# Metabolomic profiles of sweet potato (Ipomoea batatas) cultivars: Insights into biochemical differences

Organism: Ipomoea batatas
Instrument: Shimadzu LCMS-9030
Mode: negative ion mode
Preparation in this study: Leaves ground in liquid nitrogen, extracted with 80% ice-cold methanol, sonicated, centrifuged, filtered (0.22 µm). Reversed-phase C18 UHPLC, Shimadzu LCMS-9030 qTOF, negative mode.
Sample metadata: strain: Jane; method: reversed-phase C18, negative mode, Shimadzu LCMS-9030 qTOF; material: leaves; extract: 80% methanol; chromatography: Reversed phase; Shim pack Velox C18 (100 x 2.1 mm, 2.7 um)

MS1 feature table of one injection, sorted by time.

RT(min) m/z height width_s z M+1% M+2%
7.41 557.970 2.2e3 10 1 50 -
7.41 645.088 1.9e3 8 - - -
7.41 557.515 1.8e3 11 - - -
7.41 655.211 4.0e3 8 1 48 -
7.41 556.838 4.0e3 7 - - -
7.41 556.497 3.5e3 9 - - -
7.41 557.106 3.2e3 9 1 36 -
7.41 445.188 2.5e3 2 - - -
7.41 556.364 2.5e3 5 - - -
7.41 557.222 2.4e3 11 - - -
7.41 556.635 2.3e3 8 3 151 -
7.41 481.719 1.5e3 3 - - -
7.41 559.003 1.1e3 11 - - -
7.41 555.635 3.3e3 7 3 124 -
7.41 556.690 3.2e3 13 1 41 -
7.41 555.715 2.5e3 7 - - -
7.41 556.661 2.1e3 8 - - -
7.41 557.546 1.9e3 8 - - -
7.41 558.196 1.2e3 10 3 128 -
7.41 546.272 1.1e3 2 - - -
7.42 445.924 3.8e3 10 - - -
7.42 555.501 3.2e3 8 - - -
7.42 557.888 2.7e3 5 2 79 -
7.42 557.938 2.3e3 9 - - -
7.42 481.802 1.8e3 3 3 66 -
7.42 558.078 1.7e3 4 - - -
7.42 556.721 2.9e3 14 - - -
7.42 558.037 2.4e3 2 - - -
7.42 558.424 2.1e3 11 - - -
7.42 552.694 1.1e3 2 - - -
7.43 557.002 3.1e3 14 - - -
7.43 554.854 1.8e3 3 - - -
7.43 558.871 1.5e3 7 - - -
7.43 482.006 1.5e3 6 - - -
7.43 557.188 4.0e3 5 - - -
7.43 557.447 3.1e3 15 - - -
7.43 556.748 2.4e3 12 - - -
7.43 595.402 1.2e3 4 - - -
7.43 608.076 1.1e3 20 - - -
7.43 555.752 3.8e3 8 - - -
7.43 557.482 2.5e3 9 3 69 -
7.43 481.948 2.2e3 1 - - -
7.43 445.743 1.5e3 1 - - -
7.44 557.908 2.5e3 6 - - -
7.44 445.530 1.9e3 1 - - -
7.44 558.910 1.8e3 5 - - -
7.44 558.132 1.7e3 1 - - -
7.44 557.394 4.0e3 6 - - -
7.44 482.387 3.5e3 4 - - -
7.44 657.212 1.5e3 12 - - -
7.44 447.664 1.4e3 3 - - -
7.44 557.624 1.2e3 1 - - -
7.45 445.162 1.9e3 2 - - -
7.45 606.079 1.3e3 16 - - -
7.45 481.390 4.0e3 9 - - -
7.46 624.276 4.2e3 19 - - -
7.46 482.199 1.2e3 4 - - -
7.46 556.860 3.9e3 9 - - -
7.46 605.242 3.4e3 7 1 53 -
7.46 557.072 3.1e3 13 - - -
7.46 445.389 2.1e3 2 - - -
7.46 557.838 1.5e3 9 - - -
7.46 481.362 1.5e3 9 - - -
7.47 445.813 3.4e3 2 - - -
7.47 837.485 1.5e3 26 1 55 -
7.47 878.407 3.8e3 8 - - -
7.47 820.532 2.4e3 10 1 35 -
7.47 445.548 2.3e3 6 - - -
7.47 531.273 1.2e3 4 - - -
7.48 555.042 2.2e3 2 - - -
7.48 433.348 1.3e3 1 - - -
7.48 555.528 3.4e3 2 - - -
7.48 555.940 1.6e3 2 - - -
7.48 481.891 1.5e3 5 - - -
7.48 566.347 3.2e3 10 1 40 -
7.48 558.000 2.2e3 8 - - -
7.48 555.618 1.8e3 3 - - -
7.49 555.851 2.0e3 7 - - -
7.49 558.053 1.2e3 3 - - -
7.49 555.538 1.8e3 5 - - -
7.49 573.296 1.5e3 9 - - -
7.49 879.411 1.3e3 7 - - -
7.49 445.636 1.3e3 7 - - -
7.50 445.153 2.2e3 2 - - -
7.50 445.761 3.1e3 7 3 75 -
7.50 447.552 1.3e3 3 - - -
7.50 966.586 1.0e3 5 1 56 -
7.50 557.163 2.7e3 5 - - -
7.50 445.788 2.0e3 2 - - -
7.51 445.510 2.3e3 5 - - -
7.51 481.579 1.1e3 2 - - -
7.51 446.128 1.1e3 4 - - -
7.51 481.901 2.8e3 1 - - -
7.51 481.768 1.5e3 2 - - -
7.52 555.561 2.9e3 7 - - -
7.52 481.670 1.6e3 3 3 60 -
7.52 481.986 1.6e3 2 - - -
7.52 445.807 2.4e3 4 - - -
7.52 481.505 1.5e3 2 - - -
7.53 556.389 3.0e3 2 - - -
7.53 521.162 1.7e3 9 1 35 -
7.53 545.292 2.8e3 5 - - -
7.53 481.187 2.6e3 2 - - -
7.54 481.640 1.5e3 1 - - -
7.54 481.147 2.0e3 2 - - -
7.54 482.196 2.0e3 3 - - -
7.54 446.198 1.9e3 2 - - -
7.54 482.565 1.7e3 8 - - -
7.54 445.961 2.8e3 1 - - -
7.54 558.040 1.9e3 2 - - -
7.54 481.882 1.9e3 5 - - -
7.54 889.486 1.1e3 4 1 72 -
7.54 482.224 1.0e3 4 - - -
7.55 928.507 2.7e3 6 1 43 -
7.55 481.750 1.8e3 4 - - -
7.55 482.750 1.7e3 10 - - -
7.55 353.249 1.5e3 6 - - -
7.55 546.278 1.1e3 2 - - -
7.55 916.506 1.1e3 6 - - -
7.55 482.675 1.9e3 10 - - -
7.55 483.128 1.5e3 10 2 44 -
7.55 557.370 1.5e3 5 - - -
7.55 483.033 1.4e3 3 - - -
7.55 635.253 1.1e3 6 1 47 -
7.55 482.441 1.1e3 6 - - -
7.55 482.828 1.9e3 8 2 44 -
7.55 481.511 1.6e3 7 2 88 -
7.55 481.691 1.5e3 2 - - -
7.55 482.206 1.3e3 2 3 57 -
7.55 445.743 1.1e3 2 - - -
7.56 555.530 2.7e3 2 - - -
7.56 482.074 2.1e3 5 - - -
7.56 482.646 1.6e3 11 3 62 -
7.56 556.002 2.8e3 2 - - -
7.56 482.125 2.4e3 2 - - -
7.56 986.509 2.3e3 8 - - -
7.56 481.721 1.8e3 4 - - -
7.56 481.542 1.6e3 4 - - -
7.56 445.596 1.3e3 2 3 74 -
7.57 482.043 2.2e3 4 - - -
7.57 481.429 2.0e3 2 - - -
7.57 481.350 1.9e3 3 - - -
7.57 555.940 1.5e3 8 - - -
7.57 482.620 1.4e3 9 3 78 -
7.57 558.911 1.2e3 7 - - -
7.57 481.866 1.2e3 4 - - -
7.57 445.989 1.1e3 6 - - -
7.57 445.854 2.0e3 2 - - -
7.57 482.856 2.0e3 8 - - -
7.57 556.061 1.7e3 2 - - -
7.57 584.189 1.3e3 4 - - -
7.57 482.515 1.3e3 5 - - -
7.57 558.055 1.1e3 3 - - -
7.57 579.189 2.4e3 8 - - -
7.57 482.154 1.5e3 10 - - -
7.57 410.240 1.3e3 8 - - -
7.58 481.803 2.8e3 1 - - -
7.58 481.414 2.6e3 2 - - -
7.58 564.181 2.1e3 8 - - -
7.58 625.275 1.8e3 17 - - -
7.58 482.887 1.7e3 9 - - -
7.58 445.479 1.4e3 1 - - -
7.58 482.094 2.5e3 3 2 63 -
7.58 555.993 2.3e3 1 - - -
7.58 445.718 2.1e3 2 - - -
7.58 483.363 1.1e3 7 3 89 -
7.59 482.170 1.6e3 5 - - -
7.59 556.543 1.4e3 1 - - -
7.59 481.584 2.2e3 5 - - -
7.59 691.261 1.7e3 10 - - -
7.59 481.447 1.3e3 4 - - -
7.59 482.801 1.6e3 10 - - -
7.59 481.656 1.1e3 5 - - -
7.60 445.386 4.2e3 7 - - -
7.60 555.527 2.0e3 2 - - -
7.60 481.480 1.7e3 7 - - -
7.60 580.189 1.1e3 3 - - -
7.60 445.817 1.1e3 1 - - -
7.60 481.970 3.9e3 1 - - -
7.60 482.412 3.2e3 8 - - -
7.60 446.372 2.5e3 2 - - -
7.60 445.729 2.1e3 1 - - -
7.60 482.921 1.8e3 9 - - -
7.60 482.702 1.5e3 8 - - -
7.60 685.222 1.2e3 8 - - -
7.60 466.167 1.1e3 8 - - -
7.60 556.611 1.1e3 1 - - -
7.61 277.152 3.8e3 2 - - -
7.61 550.249 3.6e3 12 - - -
7.61 642.397 2.5e3 5 1 51 -
7.61 445.440 1.3e3 5 - - -
7.61 481.692 1.2e3 3 - - -
7.61 445.468 2.7e3 1 - - -
7.61 483.381 2.1e3 13 - - -
7.61 427.164 1.6e3 9 - - -
7.61 445.523 1.4e3 1 - - -
7.61 445.647 1.1e3 1 - - -
7.61 134.894 3.0e3 12 - - -
7.61 482.362 2.4e3 4 - - -
7.61 617.234 2.1e3 10 1 31 -
